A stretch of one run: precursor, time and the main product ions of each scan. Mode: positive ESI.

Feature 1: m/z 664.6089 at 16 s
138.8779 : 16
196.8248 : 42
198.8211 : 35
254.7694 : 63
256.7672 : 100
258.7627 : 35
302.7675 : 18
312.7184 : 12
314.7143 : 24
316.7106 : 12
360.7128 : 13
370.6601 : 10
372.6622 : 21
374.6585 : 11

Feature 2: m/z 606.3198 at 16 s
80.9144 : 16
138.8492 : 37
140.8446 : 22
164.8612 : 20
196.7830 : 60
198.7792 : 73
200.7759 : 14
254.7171 : 84
256.7151 : 100
258.7121 : 33
280.7316 : 14
302.7047 : 39
338.6651 : 10
430.5188 : 11

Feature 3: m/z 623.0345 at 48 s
477.9836 : 29
540.0081 : 66
558.0164 : 34
623.0319 : 100

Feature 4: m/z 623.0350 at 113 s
267.9432 : 24
318.9388 : 18
349.9552 : 18
415.9672 : 23
455.9793 : 28
456.9861 : 35
475.9879 : 35
477.9891 : 62
478.9903 : 28
540.0073 : 86
541.0609 : 20
558.0134 : 27
559.0256 : 18
623.0276 : 100

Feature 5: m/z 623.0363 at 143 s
143.0146 : 15
167.9993 : 17
285.9480 : 15
290.0213 : 27
309.9519 : 28
358.8208 : 36
391.9836 : 18
418.9343 : 17
477.9922 : 52
494.8961 : 14
530.8190 : 18
535.7538 : 21
540.0079 : 100
623.0335 : 95

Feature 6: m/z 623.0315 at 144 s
233.0789 : 53
379.0602 : 41
393.9719 : 68
401.8183 : 41
413.9766 : 58
415.9776 : 45
416.9520 : 44
431.1432 : 39
477.9956 : 100
526.9080 : 42
540.0062 : 51
541.0053 : 52
557.9935 : 42
558.0265 : 42

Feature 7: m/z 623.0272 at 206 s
164.9252 : 50
268.9202 : 35
289.9453 : 32
394.8895 : 29
428.8518 : 31
440.7657 : 31
455.9983 : 34
475.9926 : 30
476.1927 : 37
484.8037 : 30
495.9964 : 27
540.0085 : 100
540.3726 : 29
623.0210 : 48

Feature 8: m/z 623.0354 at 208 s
268.9267 : 30
373.9652 : 23
380.9615 : 29
413.9713 : 46
458.7553 : 25
468.8732 : 26
475.9864 : 66
478.0506 : 22
490.8385 : 31
540.0047 : 87
541.0064 : 27
542.7400 : 24
544.8882 : 22
623.0284 : 100

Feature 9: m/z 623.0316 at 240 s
205.9846 : 27
351.9534 : 23
367.1726 : 23
393.9677 : 36
418.8777 : 27
422.0442 : 22
422.8546 : 29
475.9818 : 22
478.0070 : 22
487.8502 : 26
539.9991 : 91
558.0146 : 40
589.7766 : 24
623.0272 : 100

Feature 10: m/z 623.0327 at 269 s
269.9297 : 20
331.9488 : 47
358.0236 : 23
364.9547 : 23
367.1418 : 27
394.0051 : 28
438.7820 : 26
455.9763 : 44
468.9420 : 20
477.9908 : 23
538.9777 : 27
540.0344 : 48
596.8087 : 24
623.0237 : 100

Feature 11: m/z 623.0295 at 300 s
181.0767 : 16
203.1352 : 19
251.0997 : 14
305.2416 : 19
376.9652 : 16
394.9881 : 19
477.7547 : 23
477.9773 : 21
492.9258 : 20
507.9162 : 19
540.0032 : 100
542.3157 : 15
559.0239 : 16
623.0270 : 52

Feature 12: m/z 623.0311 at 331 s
201.1327 : 32
358.0161 : 33
363.1843 : 27
382.8982 : 25
398.8443 : 27
459.2124 : 39
464.8965 : 28
477.9949 : 29
492.0480 : 30
535.5457 : 26
540.0085 : 100
558.0081 : 53
603.6497 : 34
621.4432 : 33

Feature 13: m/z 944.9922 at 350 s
171.0612 : 32
179.9719 : 46
181.0877 : 41
204.0665 : 36
204.0896 : 44
261.1189 : 32
284.8286 : 39
392.7338 : 34
429.2005 : 40
499.1949 : 33
517.2454 : 43
705.7226 : 45
773.8427 : 38
944.9866 : 100

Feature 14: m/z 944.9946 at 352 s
136.0804 : 34
157.0789 : 23
185.0368 : 34
196.0186 : 22
296.8748 : 22
406.3053 : 22
438.2025 : 29
579.1719 : 23
602.7880 : 28
643.0258 : 41
675.8552 : 25
848.9412 : 22
942.8945 : 23
944.9996 : 100

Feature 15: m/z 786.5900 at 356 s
133.1020 : 7
184.0725 : 100
423.8495 : 7
470.1615 : 7
544.1953 : 8
596.7877 : 6
603.5315 : 26
604.5353 : 11
604.9200 : 7
605.5486 : 62
606.5606 : 6
664.8771 : 8
687.0189 : 7
777.6409 : 7

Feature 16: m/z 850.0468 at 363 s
119.0874 : 8
415.2119 : 14
437.1953 : 100
438.1913 : 16
439.2052 : 7
591.5359 : 4
807.9974 : 11

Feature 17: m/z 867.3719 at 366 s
453.1659 : 100
454.1740 : 25
455.1727 : 13
863.4371 : 5

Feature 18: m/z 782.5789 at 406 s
123.0462 : 8
163.1574 : 12
184.0740 : 100
221.0380 : 8
337.2828 : 7
361.2874 : 9
369.1159 : 7
389.3014 : 12
479.1922 : 7
556.9181 : 7
639.5655 : 8
696.2911 : 8
723.4768 : 9
773.9335 : 8

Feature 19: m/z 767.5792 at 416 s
123.1214 : 11
146.9784 : 15
184.0718 : 100
185.0744 : 17
194.9958 : 11
195.0305 : 8
260.1159 : 13
298.8582 : 9
341.3012 : 8
426.3142 : 9
673.0115 : 9
709.5112 : 11
749.9819 : 9
765.2336 : 8

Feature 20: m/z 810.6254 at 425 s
85.0640 : 4
110.0699 : 4
123.1091 : 4
184.0732 : 100
207.9965 : 29
338.2884 : 4
339.2898 : 5
428.2723 : 5
443.2564 : 5
445.8282 : 4
603.5624 : 5
605.5537 : 10
627.5355 : 15
629.5613 : 10

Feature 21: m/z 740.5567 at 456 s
184.0714 : 100
603.5270 : 17

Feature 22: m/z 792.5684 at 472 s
184.0721 : 75
265.2509 : 6
339.2848 : 7
352.2903 : 5
603.5256 : 5
604.5370 : 7
605.5474 : 100
606.5523 : 53
607.5532 : 6

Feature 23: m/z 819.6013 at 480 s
140.0672 : 5
184.0731 : 100
185.0743 : 13
186.1284 : 5
339.2889 : 6
432.3214 : 5
516.2078 : 5
630.5526 : 5
631.5548 : 7
633.5862 : 10
634.5834 : 10
816.6569 : 6
817.5213 : 5
817.6885 : 7

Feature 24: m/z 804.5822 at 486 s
164.9957 : 7
184.0726 : 100
209.1323 : 7
270.1577 : 8
337.2706 : 7
353.2658 : 7
361.2699 : 18
385.2671 : 11
387.2873 : 12
604.5518 : 10
605.5306 : 8
617.5316 : 7
625.5257 : 8
749.5068 : 11

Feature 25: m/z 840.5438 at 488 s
146.9866 : 8
184.0722 : 100
185.0741 : 12
244.0391 : 8
322.3513 : 9
577.5159 : 9
654.5624 : 12
655.5583 : 18
656.5763 : 8
659.6068 : 17
723.4769 : 12
747.0213 : 8
782.5638 : 14
783.5801 : 11

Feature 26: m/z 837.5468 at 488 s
184.0729 : 100
207.9977 : 23
478.3439 : 11
504.3553 : 10
575.5075 : 12
576.5000 : 11
651.5362 : 19
653.5449 : 28
654.5398 : 9
655.5600 : 19
748.4892 : 11
777.5938 : 9
782.5628 : 18
795.6187 : 10

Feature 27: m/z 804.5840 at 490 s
146.9851 : 9
184.0722 : 100
313.2678 : 6
339.2813 : 7
361.2650 : 16
385.2785 : 12
387.2888 : 10
603.5388 : 7
604.5381 : 6
605.5450 : 7
619.5397 : 6
625.5043 : 9
747.5202 : 8
749.5175 : 7

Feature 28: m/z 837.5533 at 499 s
184.0712 : 100
478.3266 : 10
575.4975 : 19
576.4944 : 8
577.5215 : 16
578.5297 : 13
603.5260 : 10
651.5364 : 14
652.5262 : 12
655.5557 : 12
655.5974 : 10
747.4902 : 14
835.5936 : 8
835.6612 : 19

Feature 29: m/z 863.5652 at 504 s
184.0726 : 31
247.2363 : 11
265.2691 : 10
269.2364 : 9
531.2580 : 19
532.2605 : 17
601.5197 : 35
602.5121 : 23
603.5280 : 100
604.5345 : 44
605.5466 : 29
606.5547 : 15
651.5436 : 11
808.5810 : 11

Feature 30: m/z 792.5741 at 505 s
121.1042 : 5
146.9788 : 5
184.0721 : 100
185.0755 : 9
352.2794 : 5
605.5486 : 87
606.5510 : 41
607.5511 : 7
788.6144 : 7
789.6094 : 4

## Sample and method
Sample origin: Homo sapiens
Mass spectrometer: maXis
Sample: extract: ethyl acetate and methanol; method: Bruker maXis Impact II, C18 reversed-phase LC-MS/MS; material: sputum; clinical group: cystic fibrosis
Title: Longitudinal CF Sputum Samples
